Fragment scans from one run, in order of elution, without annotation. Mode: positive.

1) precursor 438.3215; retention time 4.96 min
{mz[99.078] = 14 / mz[165.092] = 10 / mz[179.142] = 19 / mz[203.137] = 10 / mz[224.126] = 10 / mz[277.224] = 12 / mz[317.202] = 11 / mz[349.182] = 11 / mz[436.288] = 11 / mz[438.321] = 100}

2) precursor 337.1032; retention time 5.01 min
{mz[113.061] = 18 / mz[163.082] = 16 / mz[209.069] = 16 / mz[215.090] = 19 / mz[221.113] = 17 / mz[223.098] = 19 / mz[232.175] = 17 / mz[298.135] = 21 / mz[327.654] = 16 / mz[337.101] = 100}

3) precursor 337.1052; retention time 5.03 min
{mz[81.033] = 21 / mz[193.158] = 20 / mz[197.116] = 27 / mz[202.096] = 28 / mz[249.189] = 23 / mz[293.214] = 46 / mz[316.142] = 29 / mz[326.098] = 25 / mz[335.187] = 23 / mz[337.101] = 100}

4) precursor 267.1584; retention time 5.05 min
{mz[147.115] = 20 / mz[189.165] = 14 / mz[197.077] = 16 / mz[211.124] = 12 / mz[238.117] = 27 / mz[248.206] = 21 / mz[249.107] = 24 / mz[249.947] = 18 / mz[251.200] = 24 / mz[267.156] = 100}

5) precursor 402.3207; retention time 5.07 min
{mz[125.092] = 10 / mz[145.046] = 12 / mz[186.092] = 10 / mz[195.075] = 11 / mz[291.206] = 10 / mz[341.099] = 10 / mz[367.258] = 12 / mz[382.301] = 11 / mz[384.313] = 11 / mz[402.323] = 100}

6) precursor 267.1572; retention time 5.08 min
{mz[97.066] = 17 / mz[150.097] = 18 / mz[233.065] = 13 / mz[233.184] = 16 / mz[243.085] = 14 / mz[248.128] = 14 / mz[249.190] = 16 / mz[250.153] = 12 / mz[251.152] = 17 / mz[267.155] = 100}

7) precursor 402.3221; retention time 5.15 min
{mz[85.029] = 17 / mz[107.076] = 19 / mz[125.135] = 18 / mz[197.141] = 18 / mz[213.123] = 20 / mz[224.204] = 18 / mz[248.166] = 21 / mz[272.161] = 16 / mz[292.118] = 17 / mz[402.322] = 100}

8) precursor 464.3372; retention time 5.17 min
{mz[99.083] = 14 / mz[141.070] = 12 / mz[145.033] = 14 / mz[145.103] = 13 / mz[161.079] = 13 / mz[171.119] = 13 / mz[291.160] = 15 / mz[293.106] = 14 / mz[344.657] = 14 / mz[464.337] = 100}

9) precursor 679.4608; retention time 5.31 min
{mz[97.091] = 10 / mz[184.073] = 8 / mz[283.057] = 8 / mz[337.196] = 7 / mz[365.291] = 9 / mz[393.234] = 8 / mz[487.306] = 8 / mz[557.579] = 8 / mz[660.258] = 8 / mz[679.459] = 100}

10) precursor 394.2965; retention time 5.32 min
{mz[83.051] = 28 / mz[85.029] = 25 / mz[109.100] = 28 / mz[188.969] = 31 / mz[195.176] = 31 / mz[196.109] = 25 / mz[302.124] = 28 / mz[310.660] = 35 / mz[384.113] = 26 / mz[394.295] = 100}

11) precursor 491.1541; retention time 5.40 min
{mz[105.033] = 14 / mz[149.060] = 32 / mz[160.992] = 11 / mz[178.996] = 13 / mz[334.040] = 11 / mz[334.096] = 100 / mz[335.099] = 26 / mz[371.080] = 25 / mz[389.093] = 18 / mz[475.103] = 29}

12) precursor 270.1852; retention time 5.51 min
{mz[121.100] = 17 / mz[130.161] = 24 / mz[149.059] = 15 / mz[163.120] = 19 / mz[185.077] = 17 / mz[217.195] = 32 / mz[226.131] = 18 / mz[235.186] = 20 / mz[241.164] = 17 / mz[270.185] = 100}

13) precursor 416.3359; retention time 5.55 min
{mz[145.055] = 26 / mz[215.107] = 26 / mz[257.229] = 38 / mz[297.246] = 26 / mz[305.223] = 33 / mz[340.194] = 26 / mz[346.093] = 36 / mz[359.223] = 27 / mz[391.157] = 38 / mz[416.335] = 100}

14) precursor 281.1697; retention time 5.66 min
{mz[191.054] = 20 / mz[203.106] = 22 / mz[204.117] = 22 / mz[210.162] = 22 / mz[231.093] = 22 / mz[231.126] = 20 / mz[236.035] = 20 / mz[263.200] = 30 / mz[275.135] = 24 / mz[281.170] = 100}

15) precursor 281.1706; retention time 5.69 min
{mz[89.060] = 23 / mz[113.101] = 30 / mz[121.102] = 28 / mz[135.082] = 26 / mz[135.114] = 22 / mz[147.115] = 24 / mz[184.075] = 33 / mz[203.110] = 39 / mz[231.093] = 25 / mz[281.169] = 100}

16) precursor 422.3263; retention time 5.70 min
{mz[95.084] = 14 / mz[115.113] = 22 / mz[117.090] = 29 / mz[237.083] = 16 / mz[259.088] = 15 / mz[281.177] = 13 / mz[370.141] = 17 / mz[405.159] = 20 / mz[407.290] = 14 / mz[422.327] = 100}

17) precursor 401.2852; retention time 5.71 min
{mz[83.053] = 12 / mz[119.083] = 11 / mz[125.037] = 13 / mz[139.112] = 11 / mz[235.128] = 11 / mz[261.183] = 12 / mz[289.218] = 11 / mz[340.258] = 18 / mz[399.332] = 45 / mz[401.286] = 100}

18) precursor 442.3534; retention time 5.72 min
{mz[85.026] = 6 / mz[99.069] = 5 / mz[118.986] = 5 / mz[144.103] = 5 / mz[189.163] = 5 / mz[295.193] = 6 / mz[340.213] = 5 / mz[422.132] = 5 / mz[423.335] = 13 / mz[442.351] = 100}

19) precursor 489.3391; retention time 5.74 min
{mz[99.049] = 15 / mz[107.088] = 12 / mz[137.094] = 15 / mz[225.018] = 14 / mz[261.076] = 12 / mz[289.195] = 20 / mz[323.185] = 14 / mz[405.218] = 12 / mz[487.291] = 15 / mz[489.341] = 100}

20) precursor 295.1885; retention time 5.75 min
{mz[169.108] = 5 / mz[189.048] = 4 / mz[195.100] = 4 / mz[209.155] = 4 / mz[255.214] = 4 / mz[266.279] = 4 / mz[276.206] = 4 / mz[277.213] = 5 / mz[279.223] = 4 / mz[295.189] = 100}

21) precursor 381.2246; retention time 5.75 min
{mz[129.063] = 15 / mz[130.052] = 16 / mz[161.056] = 19 / mz[167.146] = 15 / mz[181.097] = 14 / mz[219.030] = 17 / mz[223.128] = 15 / mz[281.090] = 15 / mz[287.763] = 15 / mz[381.226] = 100}

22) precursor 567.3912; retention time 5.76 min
{mz[98.984] = 15 / mz[127.055] = 21 / mz[239.123] = 17 / mz[252.207] = 15 / mz[294.201] = 23 / mz[295.188] = 100 / mz[296.144] = 18 / mz[329.155] = 15 / mz[347.179] = 16 / mz[554.015] = 17}

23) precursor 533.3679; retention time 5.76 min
{mz[115.107] = 16 / mz[139.050] = 14 / mz[175.128] = 12 / mz[178.126] = 15 / mz[185.109] = 17 / mz[233.176] = 24 / mz[265.087] = 15 / mz[277.137] = 13 / mz[355.326] = 13 / mz[533.367] = 100}

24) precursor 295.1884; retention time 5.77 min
{mz[95.094] = 16 / mz[109.097] = 12 / mz[112.083] = 12 / mz[123.122] = 13 / mz[175.969] = 15 / mz[251.203] = 15 / mz[261.137] = 15 / mz[277.211] = 15 / mz[293.218] = 16 / mz[295.188] = 100}

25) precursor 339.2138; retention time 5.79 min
{mz[85.043] = 15 / mz[91.056] = 19 / mz[123.115] = 11 / mz[219.065] = 11 / mz[229.165] = 13 / mz[231.211] = 12 / mz[319.252] = 13 / mz[323.744] = 12 / mz[337.284] = 11 / mz[339.217] = 100}

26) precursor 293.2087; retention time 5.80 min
{mz[121.062] = 33 / mz[149.096] = 33 / mz[193.161] = 20 / mz[229.189] = 19 / mz[233.153] = 20 / mz[257.210] = 23 / mz[258.210] = 25 / mz[275.191] = 31 / mz[277.068] = 24 / mz[293.206] = 100}

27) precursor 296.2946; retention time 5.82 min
{mz[97.100] = 9 / mz[119.072] = 10 / mz[196.150] = 10 / mz[239.221] = 10 / mz[263.158] = 9 / mz[272.249] = 10 / mz[277.220] = 8 / mz[279.159] = 8 / mz[294.193] = 8 / mz[296.294] = 100}

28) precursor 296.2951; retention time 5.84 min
{mz[129.072] = 13 / mz[163.074] = 16 / mz[163.110] = 14 / mz[164.096] = 11 / mz[165.161] = 16 / mz[193.108] = 13 / mz[201.163] = 11 / mz[260.220] = 18 / mz[277.215] = 17 / mz[296.294] = 100}

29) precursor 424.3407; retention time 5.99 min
{mz[85.030] = 6 / mz[125.130] = 5 / mz[173.117] = 5 / mz[174.136] = 5 / mz[322.311] = 100 / mz[323.314] = 25 / mz[351.127] = 5 / mz[402.661] = 6 / mz[405.158] = 7 / mz[424.342] = 33}

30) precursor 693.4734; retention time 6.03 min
{mz[175.099] = 6 / mz[179.141] = 6 / mz[291.169] = 7 / mz[365.129] = 8 / mz[396.245] = 6 / mz[399.180] = 8 / mz[411.171] = 13 / mz[530.291] = 8 / mz[574.423] = 7 / mz[693.476] = 100}

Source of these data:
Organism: Homo sapiens
Mass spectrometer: maXis
Preparation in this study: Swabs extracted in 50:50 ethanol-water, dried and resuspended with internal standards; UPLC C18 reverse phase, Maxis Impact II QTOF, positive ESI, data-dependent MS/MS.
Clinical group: healthy
Material: skin swab, armpit
Method: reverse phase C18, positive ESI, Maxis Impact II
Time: Week 8
Title: Lululemon clothes study
